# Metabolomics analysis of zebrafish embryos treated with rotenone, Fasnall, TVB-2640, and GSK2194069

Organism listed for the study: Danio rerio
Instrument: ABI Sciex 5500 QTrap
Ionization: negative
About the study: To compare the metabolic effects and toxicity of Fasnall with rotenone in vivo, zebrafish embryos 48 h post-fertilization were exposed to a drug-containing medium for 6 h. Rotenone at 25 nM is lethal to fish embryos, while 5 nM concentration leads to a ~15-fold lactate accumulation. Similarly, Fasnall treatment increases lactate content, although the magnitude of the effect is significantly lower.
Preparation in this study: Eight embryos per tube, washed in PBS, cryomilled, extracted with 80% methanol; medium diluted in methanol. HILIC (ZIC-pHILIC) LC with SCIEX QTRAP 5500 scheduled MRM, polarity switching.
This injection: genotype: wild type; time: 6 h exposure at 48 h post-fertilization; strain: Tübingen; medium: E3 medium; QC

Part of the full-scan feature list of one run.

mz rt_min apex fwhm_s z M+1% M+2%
227.202 0.36 1.8e3 9 - - -
269.249 0.75 1.2e3 18 - - -
253.217 0.81 1.0e3 6 - - -
255.230 1.37 2.2e4 18 - - -
93.035 1.37 5.7e3 12 - - -
195.045 1.37 3.6e3 9 - - -
253.217 1.39 2.1e3 11 - - -
227.202 1.44 3.3e3 30 - - -
143.108 1.50 3.3e4 13 - - -
93.035 1.70 4.6e5 9 - - -
195.045 1.70 4.0e5 9 - - -
269.249 1.70 4.1e3 14 - - -
227.202 2.49 2.0e3 33 - - -
88.052 2.62 1.5e5 10 - - -
87.009 2.62 1.7e4 12 - - -
73.030 2.69 2.1e4 118 - - -
87.009 3.09 2.2e4 10 - - -
44.998 3.32 1.5e6 123 - - -
62.033 3.32 1.3e6 74 - - -
59.014 3.35 6.5e5 74 - - -
59.015 3.39 7.9e4 74 - - -
147.045 3.75 8.4e5 14 - - -
120.012 5.14 2.1e4 6 - - -
99.009 5.75 1.2e3 13 - - -
120.012 5.83 2.5e4 6 - - -
87.009 5.97 1.4e3 44 - - -
102.056 6.21 1.1e6 9 - - -
128.035 6.24 1.8e5 10 - - -
120.012 6.24 3.9e4 9 - - -
79.957 6.24 1.2e4 9 - - -
88.040 6.47 6.2e5 10 - - -
115.004 6.50 1.1e5 14 - - -
115.004 6.66 2.6e4 5 - - -
73.033 6.69 7.9e3 16 - - -
99.009 6.72 1.7e3 12 - - -
120.012 6.84 1.6e4 9 - - -
79.957 7.06 5.5e3 16 - - -
120.012 7.12 2.2e5 11 - - -
74.007 7.12 5.8e4 15 - - -
120.012 7.15 2.3e5 13 - - -
115.004 7.46 8.5e3 65 - - -
71.014 7.52 2.1e3 42 - - -
71.014 7.61 2.4e3 23 - - -
173.009 8.07 1.7e3 26 - - -
99.009 8.10 1.4e3 18 - - -
111.009 8.18 5.2e3 8 - - -
111.009 8.43 8.6e3 8 - - -
115.004 8.50 1.0e4 11 - - -
71.014 8.53 1.8e3 9 - - -
87.009 8.98 1.5e3 20 - - -
173.009 9.52 6.0e3 52 - - -
